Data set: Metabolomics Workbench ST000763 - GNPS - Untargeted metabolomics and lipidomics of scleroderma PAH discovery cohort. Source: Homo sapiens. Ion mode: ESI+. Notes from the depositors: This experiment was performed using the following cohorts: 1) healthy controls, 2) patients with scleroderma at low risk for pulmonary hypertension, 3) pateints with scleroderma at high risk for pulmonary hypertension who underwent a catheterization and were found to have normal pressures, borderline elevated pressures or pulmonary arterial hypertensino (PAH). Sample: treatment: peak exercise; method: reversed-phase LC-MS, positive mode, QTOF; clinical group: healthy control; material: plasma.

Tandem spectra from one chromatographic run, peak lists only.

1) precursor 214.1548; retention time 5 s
84.0777:44 85.0355:162 88.1123:31 113.0292:464 113.0653:55 113.9465:41 127.0286:53 127.0797:440 133.0985:31 155.0744:404 161.1237:33 172.1030:56 172.1350:72 172.9832:38 179.0977:35 197.0788:82 197.1198:999 197.1432:43

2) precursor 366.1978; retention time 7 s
88.1130:438 181.0654:30 195.1180:39 201.0476:106 223.1088:80 279.0932:999 279.1904:39 282.1851:34 283.1376:31 283.1765:34 306.1597:33 331.2614:31 349.2928:41 366.2003:459

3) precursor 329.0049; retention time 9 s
80.9731:52 88.1146:74 98.9847:788 102.1290:87 128.9565:31 162.9288:62 174.9918:358 176.9861:250 251.0016:203 252.9988:370 269.1955:32 270.1363:31 270.1521:60 312.1438:35 312.1725:35 312.3009:42 329.0042:999

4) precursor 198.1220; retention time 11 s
54.9861:64 84.0780:99 85.0384:146 95.0551:39 96.9918:48 97.0285:42 98.9712:313 113.0259:83 113.0695:43 114.0253:926 114.0605:34 115.0835:52 115.1259:40 122.0888:36 127.0796:130 138.0603:101 138.1025:57 139.0049:44 139.0348:57 139.0798:70 139.1186:51 140.1077:38 142.0890:90 155.0743:50 156.0706:999 156.0925:34 156.1028:114 156.9756:67 157.0083:145 170.0502:46 170.0811:63 180.0430:58 180.0932:36 180.1349:65 181.0807:87 181.1138:91

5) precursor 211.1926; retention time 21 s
88.1091:999 112.8906:181 127.0543:31

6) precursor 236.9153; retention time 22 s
96.9225:67 136.9400:494 138.9384:999 236.9158:369

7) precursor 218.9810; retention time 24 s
136.9400:999 218.9805:115

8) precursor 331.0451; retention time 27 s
91.0557:19 92.0547:21 98.9857:41 124.0057:31 126.0229:17 127.9998:35 136.9359:17 137.0377:21 149.0273:38 150.0282:25 163.0556:33 165.0353:24 166.9498:33 179.0449:26 181.0648:66 183.0432:29 195.0417:49 197.0226:17 206.0887:17 207.0440:149 225.0555:120 243.0648:36 249.0537:39 251.0318:103 269.0456:187 271.0455:17 271.0836:39 271.1569:22 278.2236:48 287.0553:291 296.2250:90 299.1440:22 313.1706:37 314.1461:60 314.1929:22 331.0462:999

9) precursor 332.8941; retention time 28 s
136.9400:999 234.9169:946 251.1037:42 273.0788:121 298.1638:36 298.2442:109 332.8956:392

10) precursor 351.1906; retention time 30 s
88.1135:15 117.0773:10 127.0861:7 136.9441:7 155.0772:12 208.1102:18 217.0323:18 226.1513:14 250.1180:20 252.9311:20 269.1106:39 272.9829:16 291.0802:32 317.0619:17 351.1957:999

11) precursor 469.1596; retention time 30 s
83.0611:7 267.1611:8 284.1803:5 314.1233:6 332.1374:26 349.1365:9 378.0852:11 388.2015:6 395.1045:12 396.1004:27 409.0861:6 409.1637:108 410.1646:27 416.3069:19 434.1435:7 434.1718:11 434.3003:19 434.3196:16 451.1583:21 451.3340:19 452.1640:145 452.3358:18 452.3625:10 469.1620:999

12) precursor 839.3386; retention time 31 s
425.1353:380 453.1656:999 839.3370:115

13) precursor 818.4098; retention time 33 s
119.0855:103 135.0796:30 281.1373:61 387.1793:264 404.2058:161 415.2109:999 432.2374:511 818.4080:269

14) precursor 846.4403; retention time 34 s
119.0853:143 135.0803:61 281.1379:138 295.1170:47 397.2006:49 415.2091:999 432.2357:511 846.4365:186

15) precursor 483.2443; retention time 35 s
69.0463:302 119.0851:116 127.0420:10 135.0802:21 135.0952:17 283.1695:20 284.1774:10 361.0144:17 415.2104:318 423.2306:55 429.3399:18 430.2967:18 448.3089:28 465.3488:19 483.2493:999

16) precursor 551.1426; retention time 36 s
453.1673:999 551.1404:153

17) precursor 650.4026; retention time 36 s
119.0863:72 219.1729:467 236.1395:98 281.1318:17 299.1370:21 387.1774:30 404.1983:17 415.2115:444 432.2395:213 437.1944:159 438.1857:15 438.2061:15 453.1678:129 454.1763:131 455.1666:25 650.4036:999

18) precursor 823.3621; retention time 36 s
409.1617:199 437.1937:999 453.1675:50 823.3635:350

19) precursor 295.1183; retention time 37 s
93.0683:43 105.0722:94 133.0636:999 149.0221:117 151.0759:39 165.1314:47 179.1445:71 225.0982:32 247.0905:33 249.2244:67 259.2024:34 277.1040:136 277.2152:426

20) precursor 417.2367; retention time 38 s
119.0855:999 120.0886:705 121.0916:187 135.0798:97 136.0827:57 283.1420:33

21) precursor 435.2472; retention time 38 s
119.0850:225 120.0885:251 121.0917:72 135.0796:99 136.0831:88 137.0853:42 229.0001:49 283.1434:40 284.1448:46 417.2165:47 418.2181:999 435.2426:271

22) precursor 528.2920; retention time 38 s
113.0697:53 113.1076:33 114.0704:83 114.0929:64 119.0851:376 133.0849:62 135.0800:138 239.1419:38 260.0006:78 281.1364:104 283.1740:61 304.0462:50 327.1950:277 334.0425:44 394.0913:36 415.2087:999 454.1652:143 468.1291:219 475.3817:71 493.3598:72 493.3896:45 511.3777:136 511.3982:113 528.2900:773

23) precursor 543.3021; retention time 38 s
87.0925:28 129.1010:840 129.1368:332 177.1167:32 283.1807:41 327.2030:104 328.2041:77 415.2220:61 437.1849:589 454.1582:26 490.1394:40 490.3330:40 508.3441:41 508.3798:54 526.3902:139 543.2994:999

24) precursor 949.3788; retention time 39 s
453.1638:999 475.1468:48 535.1628:523 867.3637:46 889.3469:198

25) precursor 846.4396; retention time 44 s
119.0856:112 135.0807:44 281.1382:111 295.1173:32 397.2008:37 415.2099:999 432.2367:338 846.4389:127

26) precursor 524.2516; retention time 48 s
331.1304:121 377.0912:50 387.1936:81 395.1012:170 433.1517:76 451.1638:999 507.2260:72 524.2529:172

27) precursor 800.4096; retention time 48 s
119.0863:88 281.1394:62 313.1203:127 369.1820:614 386.2080:353 415.2115:999 432.2380:295 800.4128:318

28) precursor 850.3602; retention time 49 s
415.2108:77 416.2141:138 417.2184:165 418.2205:115 419.2197:43 433.2460:31 434.2443:56 435.1590:999 435.2433:42 436.1642:948 437.1930:370 438.1974:282 453.1679:85 454.1678:71

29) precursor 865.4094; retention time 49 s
437.1941:197 451.1524:222 451.2097:999 453.1669:399 865.4064:444

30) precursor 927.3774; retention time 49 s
379.1054:37 437.1940:39 453.1600:257 513.1784:999 513.3558:80 867.3616:636 927.3821:842
